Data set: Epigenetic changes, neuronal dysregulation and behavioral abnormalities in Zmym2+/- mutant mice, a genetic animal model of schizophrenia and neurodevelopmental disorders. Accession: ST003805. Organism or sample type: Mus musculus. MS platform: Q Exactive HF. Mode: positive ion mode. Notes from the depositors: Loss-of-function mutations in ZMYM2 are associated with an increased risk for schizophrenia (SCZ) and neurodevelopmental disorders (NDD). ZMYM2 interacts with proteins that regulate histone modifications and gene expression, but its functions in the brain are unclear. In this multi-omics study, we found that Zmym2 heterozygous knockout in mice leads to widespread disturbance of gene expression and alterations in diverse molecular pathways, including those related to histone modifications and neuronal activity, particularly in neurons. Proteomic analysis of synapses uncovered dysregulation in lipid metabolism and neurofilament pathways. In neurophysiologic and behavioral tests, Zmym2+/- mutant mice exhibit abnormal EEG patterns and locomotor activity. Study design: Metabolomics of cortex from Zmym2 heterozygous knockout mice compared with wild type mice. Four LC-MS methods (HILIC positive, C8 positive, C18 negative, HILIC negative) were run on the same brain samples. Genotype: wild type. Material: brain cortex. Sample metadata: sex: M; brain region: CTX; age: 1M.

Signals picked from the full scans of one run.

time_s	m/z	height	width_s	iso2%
311	100.076	2.7e6	7	-
311	198.186	2.2e6	4	-
311	124.087	1.9e6	3	-
311	158.027	9.8e5	4	-
311	270.104	2.8e5	6	-
312	144.982	7.1e5	4	-
312	140.107	5.4e5	3	-
312	168.066	3.4e5	11	-
313	144.982	9.3e5	1	-
313	123.056	9.4e5	2	-
313	158.027	8.7e5	1	-
314	114.067	8.6e5	3	-
314	288.253	5.4e5	14	-
314	198.186	2.2e6	1	-
314	216.086	7.4e5	3	-
315	125.071	2.5e6	6	-
315	159.028	1.2e6	2	-
315	123.056	1.1e6	2	-
316	144.982	1.3e6	3	-
316	100.076	2.6e6	2	-
316	196.170	1.2e6	5	-
316	198.186	2.1e6	6	-
316	263.074	2.7e5	8	-
316	272.295	2.7e5	23	-
316	186.222	5.0e5	4	-
317	300.202	1.2e6	6	3
317	158.027	8.5e5	4	-
317	216.086	7.1e5	7	-
317	148.061	4.6e5	4	-
317	114.067	8.5e5	3	-
317	385.274	3.9e5	4	-
317	557.288	3.1e5	3	-
317	125.071	2.7e6	3	-
317	100.076	2.5e6	2	-
317	175.002	5.8e5	3	-
317	283.175	5.0e5	5	-
317	286.274	3.8e5	25	-
317	104.071	2.9e5	4	-
318	522.598	3.8e5	3	8
318	291.070	2.8e6	21	1
318	307.044	2.0e6	22	-
318	124.087	1.7e6	4	-
318	138.049	1.3e6	4	-
318	330.300	9.6e5	29	-
318	175.002	6.4e5	2	-
318	138.043	3.5e5	4	-
318	182.985	3.4e5	22	-
318	213.114	3.1e5	27	-
319	123.056	1.0e6	2	-
319	427.109	3.7e5	8	-
319	114.067	1.1e6	8	-
319	494.566	8.5e5	3	9
319	130.050	3.2e5	11	-
319	196.170	1.2e6	2	-
319	141.001	3.7e5	4	-
320	125.071	2.5e6	6	-
320	159.028	2.0e6	6	-
320	146.981	7.7e5	14	-
320	104.071	3.2e5	4	-
320	158.027	8.2e5	3	-
320	339.289	3.1e5	3	-
321	144.982	1.8e6	12	-
321	175.002	5.7e5	2	-
321	118.065	5.0e5	2	-
321	466.535	4.6e5	3	7
321	125.071	2.2e6	1	-
321	574.162	3.8e5	3	-
321	159.028	1.6e6	3	-
321	123.056	1.1e6	6	-
322	196.170	1.2e6	5	-
322	124.087	1.6e6	3	-
322	165.114	3.0e5	23	-
322	100.076	2.5e6	3	-
322	166.098	7.0e5	5	-
323	272.151	6.7e5	29	-
323	186.222	5.3e5	2	-
323	104.071	3.1e5	3	-
323	148.061	6.2e5	8	-
323	358.331	3.4e5	26	-
323	306.081	1.5e6	5	-
323	384.115	9.7e5	5	-
323	244.264	6.9e5	22	-
323	589.173	6.5e5	4	6
323	140.107	4.7e5	13	-
323	290.297	3.0e5	16	-
323	86.060	2.7e5	2	-
324	567.191	1.8e6	3	3
324	285.096	6.6e5	2	-
324	186.222	5.5e5	1	-
324	552.181	4.1e5	5	-
324	153.060	1.5e6	3	-
324	165.114	2.8e5	4	-
324	124.087	1.6e6	1	-
324	322.055	1.1e6	4	8
324	198.186	2.0e6	6	-
324	231.135	5.2e5	7	-
325	496.509	2.2e6	3	6
325	285.096	8.8e5	2	6
325	153.054	4.7e5	4	-
325	71.024	3.5e5	3	-
325	71.023	4.3e5	3	-
326	468.478	1.4e6	2	6
326	158.027	6.9e5	2	-
327	86.283	7.5e5	2	-
327	86.283	9.5e5	3	-
328	86.284	5.4e5	3	-
328	86.394	4.9e5	2	-
328	86.059	3.3e5	3	-
328	772.527	4.1e5	3	-
328	762.543	4.9e5	3	14
329	780.590	2.3e6	3	13
329	779.578	7.2e5	5	-
329	198.186	1.1e6	2	-
329	83.169	6.3e5	2	-
329	412.415	5.5e5	3	-
329	83.280	2.9e5	3	-
330	83.168	6.1e5	2	-
331	88.060	6.3e5	2	-
331	790.538	2.3e6	4	-
331	88.171	3.1e5	4	-
331	88.061	5.7e5	2	-
332	88.061	3.3e5	2	-
332	796.585	1.4e6	3	14
332	85.393	6.9e5	2	-
332	85.505	3.3e5	2	-
332	198.186	9.2e5	1	-
333	85.505	3.0e5	3	-
333	85.394	5.2e5	3	-
333	728.559	2.4e6	3	-
333	730.576	1.0e6	3	12
333	144.982	7.1e5	3	-
333	85.393	6.2e5	4	-
333	84.946	3.1e5	3	-
334	84.945	5.0e5	4	-
334	726.544	1.2e6	3	-
334	754.574	9.0e5	3	-
334	204.087	4.4e5	11	-
334	738.507	3.4e5	3	-
335	196.170	7.3e5	4	-
335	158.027	4.6e5	2	-
335	118.065	3.0e5	2	-
335	198.186	1.2e6	4	-
335	700.527	4.9e5	3	-
336	152.057	8.1e5	4	-
336	123.056	6.0e5	7	-
336	146.980	5.3e5	3	-
336	746.571	2.2e6	4	13
336	284.099	1.4e6	8	-
336	124.087	9.1e5	5	-
336	742.539	7.6e5	3	-
336	204.087	5.4e5	1	-
336	158.027	4.9e5	2	-
337	244.079	4.8e5	5	-
337	302.269	3.5e5	4	-
337	216.086	4.0e5	1	-
337	716.523	1.0e6	3	-
338	196.170	8.1e5	2	-
338	158.027	5.1e5	3	-
338	704.559	6.9e5	3	13
339	344.228	4.0e5	5	-
339	690.507	2.9e5	4	-
339	198.186	1.5e6	4	-
339	186.222	5.3e5	4	-
340	242.284	1.5e6	1	-
340	137.059	4.0e5	4	-
341	125.071	1.1e6	29	-
341	360.362	4.8e5	5	-
341	137.065	1.3e6	4	-
341	196.170	9.7e5	3	-
341	146.980	8.0e5	6	-
341	114.067	7.5e5	7	-
341	186.222	6.7e5	2	-
341	158.027	5.9e5	3	-
341	358.331	3.6e5	16	-
342	242.284	3.0e6	2	2
342	198.186	1.8e6	2	-
342	124.087	1.3e6	6	-
342	123.056	4.9e5	3	-
342	166.098	4.2e5	6	-
344	332.331	2.1e6	5	3
344	146.980	8.9e5	2	-
344	158.027	6.2e5	4	-
344	140.107	3.7e5	18	-
344	216.086	5.1e5	7	-
344	141.001	3.1e5	30	-
344	198.186	1.8e6	3	-
344	166.098	4.5e5	3	-
345	165.114	5.4e5	4	-
345	118.065	3.7e5	11	-
345	330.300	1.1e6	19	-
345	256.300	4.6e5	3	-
346	196.170	1.1e6	3	-
346	269.088	9.9e5	18	-
346	124.087	1.3e6	5	-
346	123.056	8.0e5	10	-
346	166.098	4.6e5	1	-
346	270.316	1.5e6	3	-
347	146.980	9.3e5	3	-
347	304.300	1.4e6	3	3
348	124.087	1.3e6	2	-
348	158.027	5.7e5	4	-
348	374.363	5.0e5	3	-
348	166.098	4.9e5	2	-
348	146.980	1.0e6	1	-
348	165.114	9.9e5	3	-
348	196.170	1.0e6	3	-
349	286.274	4.7e5	21	-
349	309.326	1.7e6	3	2
349	124.087	1.5e6	2	-
349	244.264	1.2e6	11	-
349	242.284	1.8e6	2	2
350	455.421	7.5e5	6	-
350	368.425	1.3e6	3	3
350	114.067	9.8e5	10	-
350	118.065	3.5e5	7	-
350	148.061	5.6e5	11	-
350	346.331	3.1e5	3	-
351	146.980	1.1e6	3	-
351	166.098	5.6e5	2	-
351	318.328	2.9e5	23	-
351	145.097	2.9e5	11	-
351	411.394	4.6e5	3	-
352	198.186	2.0e6	6	-
352	288.254	1.6e6	4	-
352	158.027	5.2e5	3	-
352	286.311	6.0e5	4	-
352	310.310	5.7e5	3	-
352	159.028	3.9e5	6	-
352	112.051	3.6e5	4	-
352	258.108	3.1e5	3	-
353	214.253	3.0e5	3	-
353	340.394	2.8e5	3	-
353	136.062	5.9e5	7	-
353	358.368	5.1e5	3	-
353	284.295	1.7e6	3	-
353	166.098	5.3e5	2	-
353	515.442	5.3e5	3	5
353	796.585	5.3e5	3	11
353	330.336	4.5e5	6	-
353	202.071	4.1e5	7	-
354	344.316	2.9e5	3	-
354	166.073	7.7e5	1	-
354	124.087	1.7e6	6	-
354	224.113	3.5e5	12	-
355	166.073	1.1e6	3	2
355	123.056	5.8e5	5	-
355	198.186	2.0e6	1	-
355	290.296	5.9e5	27	-
355	159.113	4.1e5	15	-
355	118.065	3.6e5	42	-
355	100.076	2.4e6	13	-
355	146.980	1.2e6	4	-
355	258.279	6.4e5	3	-
356	388.254	3.1e5	5	-
356	304.284	3.3e5	14	-
356	312.362	2.9e5	3	-
356	244.264	1.4e6	13	-
357	124.087	1.8e6	2	-
357	196.170	1.2e6	5	-
357	114.067	1.0e6	2	-
357	166.098	6.3e5	7	-
357	430.389	3.7e5	3	-
357	72.071	3.7e5	16	-
357	72.072	3.0e5	16	-
357	198.186	1.9e6	2	-
357	231.135	1.0e6	22	-
357	137.046	1.9e6	3	-
357	280.263	1.3e6	3	-
357	200.238	3.0e5	5	-
357	291.070	4.4e5	13	-
358	246.095	3.5e5	7	-
358	146.980	1.4e6	4	-
358	196.170	1.1e6	4	-
358	244.227	5.6e5	3	-
358	307.044	5.2e5	5	7
358	292.276	6.1e5	4	-
359	72.567	3.8e5	3	-
359	137.046	1.4e6	10	-
359	72.566	4.9e5	3	-
359	165.114	2.3e6	11	-
359	198.185	1.8e6	1	-
360	284.331	5.9e5	3	-
360	746.570	3.3e5	4	-
360	402.358	2.9e5	3	-
360	554.288	2.7e5	3	-
360	113.054	7.8e5	2	-
361	489.184	6.8e5	4	-
361	288.299	3.7e5	17	-
362	318.300	6.7e5	3	-
362	116.107	3.9e5	4	-
362	198.185	1.9e6	1	-
362	509.161	8.4e5	4	-
362	245.090	3.0e5	5	-
362	111.092	6.1e5	7	-
362	108.081	2.8e5	29	-
363	282.049	7.8e5	8	-
363	113.048	3.4e5	4	-
363	266.075	1.7e6	7	-
363	272.151	6.7e5	31	-
363	158.027	5.0e5	3	-
363	196.170	1.1e6	3	-
363	231.135	1.0e6	32	-
363	166.098	6.0e5	7	-
363	182.985	5.0e5	27	-
363	101.071	2.8e5	12	-
364	114.067	1.0e6	13	-
364	198.185	1.9e6	2	-
364	124.087	2.4e6	4	-
364	100.076	2.4e6	2	-
364	146.980	1.7e6	6	-
365	196.170	1.2e6	3	-
365	188.201	3.8e5	3	-
365	141.959	3.5e5	26	-
365	262.238	3.3e5	3	-
365	165.114	2.4e6	7	-
365	125.071	8.2e5	2	-
365	116.107	8.0e5	3	-
365	104.071	2.7e5	21	-
365	365.105	6.7e5	4	-
365	202.217	2.8e5	3	-
366	291.070	4.0e5	4	-
366	111.092	8.0e5	2	-
366	182.191	4.0e5	1	-
367	277.089	1.2e6	3	3
367	126.022	2.2e6	1	-
367	158.027	5.9e5	10	-
367	216.086	5.4e5	22	-
367	172.206	4.6e5	3	-
367	293.063	4.4e5	3	8
367	307.044	4.1e5	4	-
367	100.076	2.2e6	3	-
367	123.056	5.5e5	3	-
368	182.191	1.1e6	2	-
368	196.170	9.9e5	1	-
368	125.071	8.1e5	5	-
368	146.980	2.0e6	9	-
368	198.186	1.9e6	4	-
368	127.026	7.4e5	1	-
369	108.011	7.2e5	1	-
369	471.184	4.1e5	2	-
369	128.026	3.6e5	1	-
370	116.107	1.3e6	5	-
370	228.098	7.4e5	3	-
370	203.139	3.3e5	3	-
370	334.295	9.5e5	3	-
370	258.108	3.5e5	2	-
370	137.046	1.7e6	5	-
371	100.076	2.2e6	5	-
371	143.049	1.7e6	1	-
371	318.300	5.8e5	3	-
371	112.051	2.8e6	2	-
372	167.049	2.2e6	2	-
372	751.094	2.4e6	4	26
372	768.121	3.4e5	3	-
372	629.079	3.4e5	4	-
372	111.092	9.7e5	7	-
372	518.093	7.9e5	4	-
372	697.101	5.4e5	3	-
372	252.033	4.7e5	5	-
372	168.044	3.8e5	4	-
372	80.964	3.7e5	6	-
372	759.608	3.6e5	4	-
372	199.189	3.0e5	52	-
373	143.049	2.7e6	3	-
373	252.036	1.4e6	4	-
373	688.587	1.8e6	3	-
373	760.606	3.7e5	2	-
373	150.000	3.3e5	3	-
373	751.596	4.0e5	3	-
373	698.100	3.8e5	3	-
373	690.584	2.9e5	3	-
373	127.019	1.7e6	5	-
373	504.066	2.8e5	4	-
374	466.329	2.1e6	3	-
374	530.325	1.1e6	3	-
374	122.097	3.2e5	37	-
375	100.076	2.3e6	4	-
375	224.113	7.4e5	7	-
375	148.061	1.4e6	2	-
375	111.092	9.9e5	3	-
375	101.071	8.2e5	3	-
375	203.053	7.2e5	1	-
375	240.109	6.6e5	5	-
376	123.056	5.1e5	15	-
376	773.077	5.0e5	8	29
376	464.314	2.1e6	4	-
376	144.175	4.6e5	1	-
377	198.185	1.8e6	2	-
377	398.033	1.3e6	6	-
377	523.048	8.2e5	6	-
377	125.071	5.4e5	6	-
377	103.956	5.0e5	6	-
377	273.018	4.3e5	3	-
377	112.051	1.8e6	3	-
377	128.026	1.0e6	3	-
377	163.978	7.9e5	6	-
377	114.067	1.0e6	2	-
377	269.088	9.7e5	6	-
377	144.175	9.0e5	1	-
377	184.074	8.6e5	7	-
